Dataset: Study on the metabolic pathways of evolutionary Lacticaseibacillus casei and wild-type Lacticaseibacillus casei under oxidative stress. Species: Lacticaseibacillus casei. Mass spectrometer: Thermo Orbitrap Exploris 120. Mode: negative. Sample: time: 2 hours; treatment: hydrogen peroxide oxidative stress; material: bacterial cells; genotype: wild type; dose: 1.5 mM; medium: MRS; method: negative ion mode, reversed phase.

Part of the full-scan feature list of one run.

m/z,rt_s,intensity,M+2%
531.0288,33,1.0e6,-
264.1466,33,1.0e6,-
325.9064,33,8.6e5,-
309.1669,33,6.1e5,-
284.1228,33,6.1e5,-
336.0296,33,4.7e5,-
378.9164,33,2.9e6,-
229.0806,33,1.7e6,-
446.9043,33,1.5e6,-
430.9284,33,1.2e6,-
394.8912,33,1.1e6,-
547.0048,33,1.0e6,-
393.8939,33,1.0e6,-
270.1072,33,8.7e5,-
439.0361,33,8.6e5,-
491.0475,33,8.2e5,-
507.0231,33,8.0e5,-
361.1228,33,7.2e5,-
614.9918,33,7.2e5,-
297.0680,33,6.9e5,-
575.0105,33,4.9e5,-
494.9914,33,4.8e5,-
545.1541,33,4.8e5,-
750.9608,33,4.6e5,-
122.0248,33,4.5e5,-
477.1672,33,4.2e5,-
443.1262,33,1.7e6,-
514.8915,33,1.1e6,-
462.8791,33,9.1e5,-
102.9568,33,9.0e5,-
310.0835,33,8.9e5,-
582.8786,33,8.2e5,-
530.8667,33,8.0e5,-
369.1981,33,8.0e5,-
437.1853,33,7.0e5,-
579.1009,33,5.6e5,-
365.0554,33,5.3e5,-
505.1730,33,4.8e5,-
326.9039,33,4.8e5,-
650.8659,33,4.6e5,-
513.0417,34,3.1e6,-
417.0480,34,2.1e6,-
281.0731,34,1.7e6,-
688.9974,34,8.6e5,-
511.1139,34,8.6e5,-
598.8533,34,6.0e5,-
697.1027,34,4.9e5,-
279.0711,34,4.8e5,-
765.0906,34,4.4e5,-
666.8403,34,4.3e5,-
306.9190,34,4.3e5,-
501.0095,34,2.4e6,-
349.0603,34,2.3e6,-
636.9841,34,2.2e6,-
568.9966,34,2.1e6,-
433.0219,34,1.8e6,-
704.9714,34,1.6e6,-
788.9322,34,1.5e6,-
516.9833,34,1.2e6,-
649.0170,34,1.2e6,-
772.9591,34,1.0e6,-
426.0120,34,9.6e5,-
378.0704,34,7.9e5,-
459.1000,34,7.2e5,-
756.9843,34,6.4e5,-
661.9221,34,5.4e5,-
663.0612,34,5.2e5,-
199.0701,34,5.1e5,-
849.0530,34,4.8e5,-
629.1155,34,4.8e5,-
952.9142,34,4.5e5,-
588.8977,34,3.0e6,-
581.0294,34,2.2e6,-
732.9779,34,1.9e6,-
652.9575,34,1.9e6,-
720.9450,34,1.7e6,-
584.9700,34,1.5e6,-
358.0244,34,1.3e6,-
856.9193,34,1.1e6,-
736.9173,34,1.1e6,-
448.9957,34,8.9e5,-
668.9298,34,8.7e5,-
577.9614,34,7.4e5,-
441.9859,34,7.2e5,-
717.0038,34,7.0e5,-
391.1124,34,6.7e5,-
840.9454,34,6.5e5,-
595.0742,34,6.4e5,-
940.8803,34,6.3e5,-
395.9805,34,6.0e5,-
493.9989,34,5.7e5,-
312.0191,34,5.7e5,-
244.0317,34,5.5e5,-
731.0483,34,4.7e5,-
908.9336,34,4.2e5,-
307.1026,34,4.1e5,-
840.7818,34,3.4e6,22
664.9906,34,3.0e6,-
740.8468,34,2.6e6,19
748.9520,34,2.6e6,-
824.8077,34,2.5e6,19
856.7557,34,2.4e6,-
816.9386,34,1.9e6,-
656.8853,34,1.5e6,-
290.0372,34,1.4e6,-
884.9269,34,1.3e6,-
365.0342,34,1.3e6,-
790.7675,34,1.2e6,-
800.9649,34,1.1e6,-
808.8340,34,1.0e6,-
872.8922,34,9.4e5,-
804.9055,34,9.2e5,-
696.8199,34,8.4e5,-
509.9731,34,7.8e5,-
764.8071,34,7.7e5,-
888.8656,34,7.7e5,-
976.7566,34,7.7e5,-
858.7558,34,7.3e5,-
527.0874,34,7.2e5,-
820.8754,34,7.0e5,-
956.8552,34,6.9e5,-
786.8800,34,6.9e5,-
645.9485,34,6.6e5,-
836.8488,34,6.6e5,-
724.8726,34,6.5e5,-
868.9529,34,6.3e5,-
157.0118,34,6.3e5,-
968.8893,34,6.1e5,-
145.0983,34,6.1e5,-
752.8889,34,6.1e5,-
924.9070,34,6.0e5,-
600.9435,34,6.0e5,-
366.8680,34,5.7e5,-
525.9471,34,5.6e5,-
790.8149,34,5.6e5,-
746.7880,34,5.4e5,-
327.9930,34,5.3e5,-
514.0449,34,5.1e5,-
593.9344,34,4.9e5,-
960.7835,34,4.7e5,-
652.7934,35,3.4e6,-
788.7684,35,3.3e6,-
720.7810,35,3.1e6,-
680.9644,35,2.9e6,17
584.8060,35,2.8e6,-
364.8696,35,2.4e6,-
516.8186,35,2.3e6,-
764.9265,35,2.1e6,-
696.9383,35,1.8e6,-
908.7697,35,1.7e6,-
832.9142,35,1.4e6,-
872.7296,35,1.3e6,-
736.7556,35,1.3e6,-
804.7426,35,1.2e6,-
924.7430,35,1.2e6,-
900.9014,35,1.1e6,-
940.7158,35,1.1e6,-
654.7921,35,1.1e6,-
892.7955,35,1.1e6,-
722.7803,35,1.0e6,-
586.8042,35,9.7e5,-
282.9064,35,9.7e5,-
730.8139,35,8.8e5,-
373.9984,35,8.7e5,-
738.8006,35,8.0e5,-
916.8767,35,7.9e5,-
798.8009,35,7.5e5,-
546.9877,35,7.2e5,-
848.8903,35,7.2e5,-
992.7297,35,7.0e5,-
448.8314,35,7.0e5,-
729.9091,35,6.7e5,-
832.7960,35,6.4e5,-
657.1214,35,5.5e5,-
748.8333,35,5.3e5,-
714.8401,35,5.2e5,-
926.7421,35,5.2e5,-
834.9152,35,5.0e5,-
760.8737,35,4.9e5,-
806.7411,35,4.8e5,-
698.9379,35,4.8e5,-
820.7162,35,4.4e5,-
876.8216,35,4.2e5,-
477.0021,35,3.3e6,21
131.0826,35,3.0e6,-
196.9470,35,3.0e6,-
409.0145,35,2.2e6,-
628.9510,35,1.7e6,-
560.9636,35,1.3e6,-
492.9763,35,9.5e5,-
434.8551,35,9.0e5,-
712.9118,35,8.0e5,-
518.8171,35,6.5e5,-
780.9004,35,6.4e5,-
644.9246,35,5.9e5,-
521.1470,35,5.2e5,-
630.9493,35,4.7e5,-
411.0125,35,4.3e5,-
558.8244,35,3.1e6,-
335.1573,35,2.1e6,-
542.8502,35,2.0e6,-
626.8116,35,1.9e6,-
642.7856,35,1.6e6,-
458.8888,35,1.5e6,-
610.8381,35,1.3e6,-
341.0271,35,9.9e5,-
403.1449,35,9.7e5,-
602.9686,35,8.9e5,-
526.8761,35,7.5e5,-
600.7816,35,6.2e5,-
296.8825,35,5.6e5,-
471.1321,35,5.4e5,-
453.1593,35,4.5e5,-
589.1341,35,4.2e5,-
259.0641,35,4.2e5,-
286.8744,36,3.2e6,-
574.7984,36,2.2e6,-
506.8107,36,2.2e6,-
438.8230,36,2.0e6,-
445.0123,36,1.6e6,-
370.8356,36,1.4e6,-
307.9978,36,1.4e6,-
429.0379,36,1.2e6,-
186.9390,36,1.2e6,-
391.9590,36,1.1e6,-
534.9814,36,1.1e6,-
466.9938,36,9.9e5,-
459.9465,36,9.2e5,-
451.0202,36,8.9e5,-
300.9321,36,8.8e5,-
356.8596,36,7.9e5,-
407.9327,36,7.9e5,-
375.9850,36,7.9e5,-
272.8982,36,7.0e5,-
399.0064,36,6.5e5,-
361.0507,36,2.6e6,-
390.8593,36,2.4e6,-
377.0246,36,2.2e6,-
178.0722,36,2.0e6,-
221.9997,36,1.7e6,-
309.0374,36,1.6e6,-
322.8721,36,1.5e6,-
458.8467,36,1.3e6,-
474.8210,36,1.2e6,-
374.8854,36,1.2e6,-
323.9717,36,1.1e6,-
240.0103,36,9.7e5,-
335.0088,36,7.6e5,-
214.9340,36,7.5e5,-
418.9712,36,7.1e5,-
368.8773,36,2.8e6,-
352.9033,36,2.4e6,-
273.9711,36,2.3e6,-
291.9818,36,2.0e6,-
306.8980,36,1.6e6,-
420.8487,36,1.5e6,-
266.9054,36,1.2e6,-
200.0178,36,1.1e6,-
282.8795,36,6.0e5,-
436.8660,36,5.7e5,-
489.0172,36,3.2e6,-
253.1308,36,2.3e6,-
161.0568,36,2.1e6,-
74.0247,36,2.0e6,-
287.9868,36,1.8e6,-
188.0678,36,1.6e6,-
281.9789,36,1.5e6,-
145.0619,36,1.4e6,-
202.0123,36,1.2e6,-
318.8768,36,8.3e5,-
363.9816,37,3.1e6,-
369.0581,37,3.1e6,-
630.8183,37,3.1e6,-
229.0231,37,3.0e6,-
668.7741,37,2.5e6,-
586.9944,37,2.3e6,-
205.0830,37,2.2e6,-
293.0990,37,2.0e6,-
124.0074,37,2.0e6,-
232.0939,37,1.7e6,-
164.0387,37,1.7e6,-
154.9283,37,1.5e6,-
236.0777,37,1.5e6,-
296.8950,37,1.3e6,-
115.0036,37,1.2e6,-
319.1258,37,1.1e6,-
275.1252,37,1.1e6,-
162.0409,37,1.1e6,-
160.0617,37,8.2e5,-
300.0602,37,6.9e5,-
216.0294,37,6.8e5,-
565.0120,37,3.1e6,-
128.0353,37,3.0e6,-
250.0932,37,3.0e6,-
246.0732,37,2.7e6,-
386.1303,37,2.6e6,-
272.0651,37,2.4e6,-
102.0560,37,2.4e6,-
292.0723,37,2.0e6,-
312.0256,37,1.9e6,-
287.0287,37,1.7e6,-
171.0412,37,1.0e6,-
174.0884,37,8.4e5,-
711.2197,37,7.4e5,-
391.0759,37,3.2e6,-
648.0029,37,2.2e6,-
242.0798,37,1.8e6,-
273.0493,37,1.8e6,-
258.0385,37,1.7e6,-
392.0597,37,1.4e6,-
221.9844,37,1.1e6,-
168.9908,37,9.8e5,-
290.0282,37,9.2e5,-
255.0294,37,7.0e5,-
488.1620,38,1.5e6,-
176.0565,38,1.5e6,-
701.1913,38,1.4e6,-
341.9994,38,1.3e6,-
446.0472,38,1.2e6,-
357.1041,38,1.1e6,-
279.0477,38,9.3e5,-
280.1036,38,3.1e6,-
333.0593,38,2.8e6,-
229.0120,38,2.3e6,-
171.0065,38,2.3e6,-
322.0547,38,1.8e6,-
634.0552,38,1.8e6,-
181.0603,38,1.6e6,-
307.0446,38,1.6e6,-
182.0129,38,1.5e6,-
300.0491,38,1.3e6,-
349.0734,38,1.3e6,-
278.0277,38,1.3e6,-
378.0971,38,1.1e6,-
239.0342,38,1.0e6,-
233.0778,38,3.4e6,-
605.9562,38,2.7e6,-
391.1091,38,1.7e6,-
358.0656,38,1.3e6,-
344.0502,38,1.1e6,-
331.0881,38,8.7e5,-
291.0488,38,8.4e5,-
639.7656,38,7.2e5,-
410.0021,38,3.3e6,-
424.0683,38,3.0e6,-
345.1039,38,2.4e6,-
297.0398,38,2.1e6,-
488.8771,38,2.0e6,-
361.0988,38,2.0e6,-
292.0440,38,1.9e6,-
331.0543,38,1.8e6,-
346.0447,38,1.5e6,-
85.0295,38,1.4e6,-
269.0878,38,1.4e6,-
327.0935,38,1.4e6,-
355.0644,38,1.3e6,-
722.1485,38,1.2e6,-
429.1030,38,1.2e6,-
443.8118,38,1.0e6,-
703.9333,38,9.6e5,-
243.0180,38,9.6e5,-
420.0215,39,3.4e6,-
301.0439,39,3.3e6,-
304.0440,39,2.9e6,-
398.0987,39,2.5e6,-
285.0189,39,2.4e6,-
387.0716,39,2.1e6,-
797.0919,39,1.8e6,-
184.9857,39,1.6e6,-
413.0743,39,1.5e6,-
486.1241,39,1.5e6,-
541.1366,39,1.5e6,-
627.9375,39,1.5e6,-
504.0525,39,1.3e6,-
551.0788,39,1.2e6,-
137.9866,39,1.1e6,-
326.0914,39,1.0e6,-
239.0774,39,9.7e5,-
526.8332,39,2.2e6,-
242.0438,39,2.2e6,-
925.2434,39,1.8e6,-
294.9279,39,1.8e6,-
210.0337,39,1.6e6,-
463.0973,39,1.3e6,-
771.1371,39,1.2e6,-
541.7884,39,1.1e6,-
301.0138,39,8.4e5,-
455.0810,39,8.2e5,-
454.9765,39,7.5e5,-
186.0409,39,7.4e5,-
152.9959,39,3.2e6,-
539.1383,39,2.8e6,-
185.0222,39,2.7e6,-
154.9751,39,2.1e6,-
484.0977,39,2.1e6,-
142.9751,39,2.0e6,-
388.0765,39,1.8e6,-
365.1202,39,1.7e6,-
360.0970,39,1.6e6,-
405.0916,39,1.6e6,-
